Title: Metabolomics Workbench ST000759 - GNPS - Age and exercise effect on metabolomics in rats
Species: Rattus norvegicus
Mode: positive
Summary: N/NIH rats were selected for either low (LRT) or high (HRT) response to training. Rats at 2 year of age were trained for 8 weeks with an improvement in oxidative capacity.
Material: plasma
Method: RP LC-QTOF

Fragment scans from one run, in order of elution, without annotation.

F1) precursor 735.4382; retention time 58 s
# high [>40%]
437.1913
# mid [10-40%]
321.2408	735.4420
# low [<10%]
230.2465	231.2570	365.1379	423.1517	435.1616	435.1984	437.1541	613.2136	615.2512	675.1639	675.2135	675.2490	699.2423

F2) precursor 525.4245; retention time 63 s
# high [>40%]
525.4231
# mid [10-40%]
59.0614	111.0936	184.0800	301.1360	393.1780	452.1480	465.2351	467.2663	508.3702
# low [<10%]
59.0665	384.2871

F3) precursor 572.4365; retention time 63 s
# high [>40%]
572.4410
# mid [10-40%]
415.2556	555.4055
# low [<10%]
89.0604	133.0845	177.1112	184.0689	221.1422	229.2152	273.2418	274.2774	294.2142	449.1488	467.3548	490.3017	501.3853	511.3772	512.1642	519.4022	537.4224	555.4230	555.4478

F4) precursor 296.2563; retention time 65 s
# high [>40%]
149.0232
# mid [10-40%]
205.0859	279.1599
# low [<10%]
57.0723	121.0280	167.0367	223.0965	296.2563

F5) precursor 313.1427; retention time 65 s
# high [>40%]
91.0551	149.0231	313.1407
# mid [10-40%]
205.0836
# low [<10%]
65.0419	99.0819	100.1130	111.0427	121.0289	145.1016	215.1416	239.0723	253.0491	254.1032	255.1132	296.1952	296.2171	296.2518

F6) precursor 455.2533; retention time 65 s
# high [>40%]
59.0627	455.2525
# low [<10%]
88.1116	156.1373	279.1254	395.1511	395.1687	395.2276	419.3527	420.3114	437.2943

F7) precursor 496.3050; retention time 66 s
# high [>40%]
100.1120	397.2018
# mid [10-40%]
184.0733	263.1272
# low [<10%]
83.0867	104.1081	119.0846	125.0013	185.0750	186.0787	279.2256	443.3643	478.3279	479.3704

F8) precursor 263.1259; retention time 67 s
# high [>40%]
101.0080	143.0557	203.1136
# mid [10-40%]
83.0004	104.9906	119.0867	133.0643	143.0173	203.0746
# low [<10%]
79.0538	83.0524	85.0288	91.0569	95.0500	111.0512	113.0640	119.0217	133.1036	161.0607	204.9351	245.2281	246.1383

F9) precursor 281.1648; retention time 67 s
# high [>40%]
149.0226	150.0261	151.0282	281.1667
# mid [10-40%]
207.0932
# low [<10%]
57.0720	58.0747	98.9774	100.9738	121.0322	122.0319	123.0350	135.0807	159.0328	169.0399	205.0842	206.0845	221.0553	225.1021	239.1240	245.2219	263.2350

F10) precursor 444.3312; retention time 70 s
# high [>40%]
427.2995	444.3278
# mid [10-40%]
119.0834	315.1779
# low [<10%]
71.0949	89.0623	93.0717	121.0651	133.0858	135.0783	165.0886	209.1130	233.1927	264.1344	277.2132	281.2522	363.3223	391.3142	399.2009	399.2137	399.2495	427.2139

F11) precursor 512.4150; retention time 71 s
# high [>40%]
512.4161
# mid [10-40%]
184.0724	327.2010	441.3741	477.3904
# low [<10%]
89.0598	104.1085	116.1090	124.9991	133.0854	177.1099	221.1404	245.2318	329.2538	431.3861	459.3843	467.3845	476.3677	494.3159	494.3384	495.3851	495.4136

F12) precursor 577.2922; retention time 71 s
# high [>40%]
577.2892
# low [<10%]
59.0630	102.1305	162.1157	278.2205	301.1380	419.1779	478.1931	517.2691	517.3077	560.3760

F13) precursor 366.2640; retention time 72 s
# high [>40%]
88.1131
# mid [10-40%]
279.0950	366.2643
# low [<10%]
201.0490	331.2709	348.2903	349.2671	349.2897

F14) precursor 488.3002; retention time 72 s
# high [>40%]
133.0644	249.1099	488.3013
# mid [10-40%]
119.0866	177.1251	231.1030	291.1582	309.1679	359.2071	415.2075	471.2726	471.3300
# low [<10%]
69.0342	100.1110	107.0866	135.0826	209.1132	233.1145	281.1359	417.3750	425.2280	453.3966

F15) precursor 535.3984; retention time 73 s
# high [>40%]
535.3964
# mid [10-40%]
339.2487
# low [<10%]
184.0705	219.1330	307.0970	310.1778	391.2808	403.3454	406.0812	464.3520	464.3705	475.3071	482.3619	500.3707	500.3949	517.3902	518.2039	518.3483	518.3876	520.3441	526.3485

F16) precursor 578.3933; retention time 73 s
# high [>40%]
520.3386
# mid [10-40%]
184.0729	578.3911
# low [<10%]
104.1081	451.1638	502.3286

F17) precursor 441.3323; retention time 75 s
# high [>40%]
340.2130	348.7241
# mid [10-40%]
59.0630	89.0610	119.0898	177.1118	181.1505	221.1314	340.1919	397.2293
# low [<10%]
83.0831	100.1108	102.1247	133.0889	143.1018	163.1510	199.1474	217.1824	406.3460	423.3289	423.3550

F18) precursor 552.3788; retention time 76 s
# high [>40%]
494.3218
# mid [10-40%]
184.0717	476.3050	517.3864	535.4051
# low [<10%]
100.1073	104.1076	119.0859	165.0268	274.2891	455.1848	457.3711	481.3467	492.3006	499.3662	499.3857	518.3019	518.3228	522.7780	534.3070	535.2525	535.3806

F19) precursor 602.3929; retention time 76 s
# high [>40%]
544.3374
# mid [10-40%]
602.3910
# low [<10%]
104.1078	184.0724	526.3289	542.3213

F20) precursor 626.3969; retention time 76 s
# high [>40%]
568.3369
# mid [10-40%]
626.3885
# low [<10%]
104.1077	184.0724	262.0824	461.2101	483.2344	485.2476	507.2570	510.2537	510.2951	537.4384	544.3259	550.3115	550.3331	564.2968	566.3096	573.4271	573.4496	591.1483	591.4544	609.4802

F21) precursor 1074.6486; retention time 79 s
# high [>40%]
1074.6543
# mid [10-40%]
542.3179
# low [<10%]
483.2474	520.3390	521.3446	543.3185	543.3455	544.3433	558.2819	558.2960	566.3249	567.3101	568.3237	582.3046	1016.6455	1061.6151	1061.6443	1061.6659	1062.6725	1062.7466	1063.6527	1063.6870

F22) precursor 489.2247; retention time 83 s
# high [>40%]
489.2278
# mid [10-40%]
59.0623
# low [<10%]
100.1130	105.0714	119.0491	119.0846	209.1137	211.1299	249.1107	250.1164	369.1743	392.3448	415.2119	416.2094	418.3693	429.2087	453.3928	454.3969	471.3438	472.2746	472.2927	472.4059

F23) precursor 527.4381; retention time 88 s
# high [>40%]
184.0715	510.3204	527.4442
# mid [10-40%]
59.0641	104.1058	219.1745	312.1187	495.3240	518.3189
# low [<10%]
59.0766	86.0995	185.0757	239.0829	240.0933	256.1090	313.2685	386.2814	431.1727	468.2997	469.1858	474.3713	492.2933

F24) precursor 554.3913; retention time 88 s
# high [>40%]
496.3391
# mid [10-40%]
184.0733	554.3910
# low [<10%]
104.1072	478.3280

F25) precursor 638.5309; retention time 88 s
# high [>40%]
496.3418	534.2857	638.5239
# mid [10-40%]
100.1137	184.0722	459.2576	475.2063	478.2512	578.3835
# low [<10%]
83.0857	104.1067	419.1984	431.1823	455.1542	478.2858	494.7657	518.3337	535.2995	560.3700	580.3600	603.4858

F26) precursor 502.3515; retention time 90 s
# high [>40%]
502.3464
# mid [10-40%]
443.2717	485.3485
# low [<10%]
88.1128	89.0607	104.1086	121.0635	133.0851	161.0169	163.1086	165.0886	184.0734	209.1187	247.2051	291.2310	313.2768	335.2548	359.2061	361.2737	399.2511	425.2607	485.2739

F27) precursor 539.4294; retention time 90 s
# high [>40%]
503.4145	521.4206
# mid [10-40%]
391.3567	504.4127	522.4232	539.4300
# low [<10%]
83.0856	135.0778	163.1461	221.1566	223.1715	245.2318	343.2650	375.3495	379.2793	393.3711	405.3674	449.3701	457.4013	467.3903	468.3881	485.3928

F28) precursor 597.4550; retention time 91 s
# high [>40%]
496.3384
# mid [10-40%]
184.0725
# low [<10%]
104.1078	459.2552	478.3241	479.2625	497.3456	498.3395	513.1840	518.3130	535.2952	537.3013	567.2940

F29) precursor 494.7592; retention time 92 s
# high [>40%]
184.0718	435.1761
# mid [10-40%]
86.0990	88.1153	104.1102	313.2881

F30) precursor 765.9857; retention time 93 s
# high [>40%]
518.3201
# mid [10-40%]
459.2482	765.9835
# low [<10%]
104.1073	496.3314

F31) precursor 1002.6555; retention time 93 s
# high [>40%]
1002.6515
# mid [10-40%]
991.6667
# low [<10%]
184.0718	459.2513	478.3306	496.3337	510.3481	518.3205	534.2924	754.9846	924.5432

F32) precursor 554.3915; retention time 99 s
# high [>40%]
496.3395
# mid [10-40%]
184.0730	554.3929
# low [<10%]
104.1075	478.3299

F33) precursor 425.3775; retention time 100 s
# high [>40%]
239.1490	240.1512	408.3398
# mid [10-40%]
89.0603	133.0861	134.0900	408.2580
# low [<10%]
90.0641	149.0237	150.0280	151.0966	155.0121	177.1108	178.1143	195.1224	196.1249	207.0984	254.2592	312.9937	369.0592	407.3354

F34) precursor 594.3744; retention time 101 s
# high [>40%]
594.3690
# mid [10-40%]
184.0726
# low [<10%]
86.0976	100.1101	104.1079	124.9996	162.9454	236.9836	280.2371	295.1920	389.2988	419.1856	431.1892	475.2113	478.2594	522.3502	534.2885	535.2786	558.4553	559.4608	576.4623	592.4811

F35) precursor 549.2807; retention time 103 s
# high [>40%]
59.0623	184.0725
# mid [10-40%]
86.1058	185.0757	321.2354	435.1865	490.2580	504.2437	504.2570	504.3460	531.3569	532.1810	532.2004
# low [<10%]
88.1171	119.0894	133.0626	167.1493	217.1178	249.1197	504.2824

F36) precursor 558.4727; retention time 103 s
# high [>40%]
281.2471	317.2690	541.4439
# mid [10-40%]
207.1738	245.2270	263.2377	299.2583	505.4278	523.4369
# low [<10%]
97.1054	123.1166	133.1002	147.1182	163.1495	165.1640	179.1418	189.1649	225.1848	253.2532	415.2070	469.3977	487.4102

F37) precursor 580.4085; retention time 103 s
# high [>40%]
522.3543
# mid [10-40%]
184.0725	580.4077
# low [<10%]
104.1064	504.3421

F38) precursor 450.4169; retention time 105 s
# high [>40%]
88.1131	450.4137
# mid [10-40%]
415.3167	433.1527
# low [<10%]
57.0735	59.0639	85.0284	89.1148	147.0802	147.1156	237.1644	244.9964	281.0497	289.1420	349.2107	355.0679	377.0922	397.3103	432.3564	432.3653	433.3401

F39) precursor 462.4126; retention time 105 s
# high [>40%]
462.4145
# mid [10-40%]
100.1119	282.1829	445.1939
# low [<10%]
195.1259	239.0646	281.1777	321.2096	325.0500	341.0182	342.2298	343.1915	389.1500	402.2161	417.2115	427.1235	427.2971	427.3180	429.0874	445.1143	445.3257	445.3495

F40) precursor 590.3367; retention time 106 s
# high [>40%]
435.1688	491.2290	590.3336
# mid [10-40%]
229.0016
# low [<10%]
100.1134	165.0332	183.0428	184.0741	379.1075	465.0544	477.0471	493.4009	532.3351	532.3801	537.4190	539.0619	555.4268	555.4518	572.4225	573.1167	573.3144	573.4468

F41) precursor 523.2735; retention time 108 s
# high [>40%]
184.0729	505.3485
# mid [10-40%]
104.1074	185.0756
# low [<10%]
86.0969	105.1103	124.9994	340.2921	446.2743	521.6916

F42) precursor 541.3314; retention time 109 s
# high [>40%]
541.3298
# mid [10-40%]
219.1743	483.3639	504.3446	505.4246	523.4354
# low [<10%]
104.1069	184.0716	281.2479	317.2655	321.2096	339.2853	393.1599	457.2053	469.4008	481.1710	487.4127	488.4145	501.2365	506.4271	511.7988	523.3739

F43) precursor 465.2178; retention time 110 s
# high [>40%]
235.1478	331.1443
# mid [10-40%]
220.1248	223.1468	237.1631	259.0129	281.1090	465.2232
# low [<10%]
113.0013	117.0114	119.0858	131.0867	167.0636	197.0707	213.0484	222.1425	225.0662	299.1169	313.1397	405.1818	433.1595	448.3515

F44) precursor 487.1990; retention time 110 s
# high [>40%]
487.1988
# mid [10-40%]
219.0526
# low [<10%]
88.1091	184.0668	245.2325	350.3521	353.1266	375.3219	425.1597	427.1833	427.2868	428.2901	434.3684	470.4046	485.6523

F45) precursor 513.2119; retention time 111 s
# high [>40%]
457.1508
# mid [10-40%]
513.2147
# low [<10%]
104.1056	184.0724	185.0766	186.0774	250.9861	263.1646	327.1994	393.1774	442.3767	460.3827	478.4105	495.3598	496.4001	496.4124

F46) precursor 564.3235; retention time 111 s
# high [>40%]
235.1493	564.3240
# mid [10-40%]
237.1635	331.1458	339.2509	340.2540	465.2159	547.2711
# low [<10%]
100.1132	119.0874	133.0615	220.1225	223.1499	279.1232	313.1323	413.1913	427.1752	519.2723	529.1867	529.4299	547.4232	562.6450

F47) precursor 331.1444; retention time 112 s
# high [>40%]
220.1238	235.1477
# mid [10-40%]
205.1012	331.1457
# low [<10%]
91.0545	92.0600	98.9869	131.0900	149.0205	150.0281	176.9888	195.1155	206.0897	208.1189	223.1400	223.1542	234.1369	237.1639	252.9975	281.1085	313.1362	314.1486

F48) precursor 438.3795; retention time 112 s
# high [>40%]
239.1501	266.2825	284.2948	319.1923	421.3507	438.3767
# mid [10-40%]
89.0600	133.0872	320.1962	378.2332	420.2851	421.3207
# low [<10%]
84.0836	320.2193	339.1584	364.2640	367.2966	375.3285	380.2179	385.2971	385.3192	403.3260

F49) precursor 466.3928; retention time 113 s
# high [>40%]
403.3574	413.3432	431.3523	449.3642	466.3890
# mid [10-40%]
235.1472	236.1523	279.2315	331.1473	332.1525	389.3428
# low [<10%]
119.0852	221.1294	238.1647	282.1053	287.2400	314.1374	319.1959	379.2167	385.3492	389.3281	395.3344

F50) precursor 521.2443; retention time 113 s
# high [>40%]
259.0114	465.1802
# mid [10-40%]
213.0525	401.1963	503.4085	504.2563	521.2470
# low [<10%]
147.0210	184.0728	195.0405	391.3640	409.1173	409.1744	447.1691	448.1976	461.2016	461.2259	467.3826	467.3995	485.3957	503.3254	510.3488

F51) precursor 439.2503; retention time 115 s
# high [>40%]
319.1954	439.2500
# mid [10-40%]
239.1500	267.2896	379.2165
# low [<10%]
88.1145	89.0586	107.0871	119.0874	133.0655	133.0862	135.0823	207.0983	240.1549	263.1295	285.3013	320.1999	379.2514	421.2832	421.3001	421.3496	422.3593

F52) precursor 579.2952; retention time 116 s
# high [>40%]
579.2946
# mid [10-40%]
59.0630
# low [<10%]
88.1140	89.1159	119.0836	259.0055	280.1302	391.0087	435.1656	450.1514	465.1617	465.1909	519.2861	534.2972	535.1786	549.1555	561.4207	561.4865

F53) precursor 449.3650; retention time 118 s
# high [>40%]
59.0625	403.3581	413.3436	431.3484
# mid [10-40%]
389.1927	389.3418
# low [<10%]
95.0873	102.1311	107.0895	109.1013	137.1272	175.1453	189.1609	209.1576	228.1878	243.2154	251.1951	279.0647	301.2502	366.2053	371.3347	390.2743

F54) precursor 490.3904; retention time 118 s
# high [>40%]
434.1562	490.3835
# mid [10-40%]
100.1133	321.0243	322.0296	377.0971	378.0931	433.1603
# low [<10%]
83.0862	147.0204	175.0150	176.0187	237.1458	265.1822	327.2900	437.3408	445.2329	455.3344	455.3665	472.3723	473.3430	473.3682

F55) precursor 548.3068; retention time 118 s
# high [>40%]
531.2738	548.3076
# mid [10-40%]
119.0863	263.1277	397.1995
# low [<10%]
104.1090	133.0639	184.0728	235.1474	237.1628	243.1022	307.1168	411.1816	433.1544	489.2371	530.3592

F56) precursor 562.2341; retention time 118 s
# high [>40%]
562.2323
# mid [10-40%]
74.0998	100.1135	532.3369	545.2877
# low [<10%]
59.0635	83.0866	88.1143	119.0841	433.1532	455.1783	489.2180	502.2816	503.2326	503.2511	503.2690	527.4180	545.2625	545.4275

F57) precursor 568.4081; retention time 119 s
# high [>40%]
510.3556
# mid [10-40%]
184.0729
# low [<10%]
104.1084	492.3428	568.4081

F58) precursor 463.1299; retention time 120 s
# high [>40%]
223.0653	281.0511	355.0698
# mid [10-40%]
207.0308	265.0177	266.9950	297.0794	371.1026	445.1250	463.1253
# low [<10%]
73.0471	149.0470	167.0545	191.0044	225.0462	248.9844	268.9902	324.9832	341.0229	380.9586	429.0941	445.1017

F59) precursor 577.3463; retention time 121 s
# high [>40%]
88.1136	532.2781
# mid [10-40%]
89.1165	119.0858	120.0892	398.2041
# low [<10%]
133.0650	134.0668	263.1284	264.1325	307.1195	308.1228	397.2010	411.1834	412.1820	531.2761	559.4748	575.4997

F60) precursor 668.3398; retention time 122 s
# high [>40%]
651.3212
# mid [10-40%]
595.2569
# low [<10%]
100.1124	119.0873	138.0906	163.1069	180.1541	219.1779	377.0933	531.2779	539.1967	605.2673	606.2578	606.2822	608.1721	608.2435	608.2688	608.3246	608.3704	609.3177	650.3588	651.3749
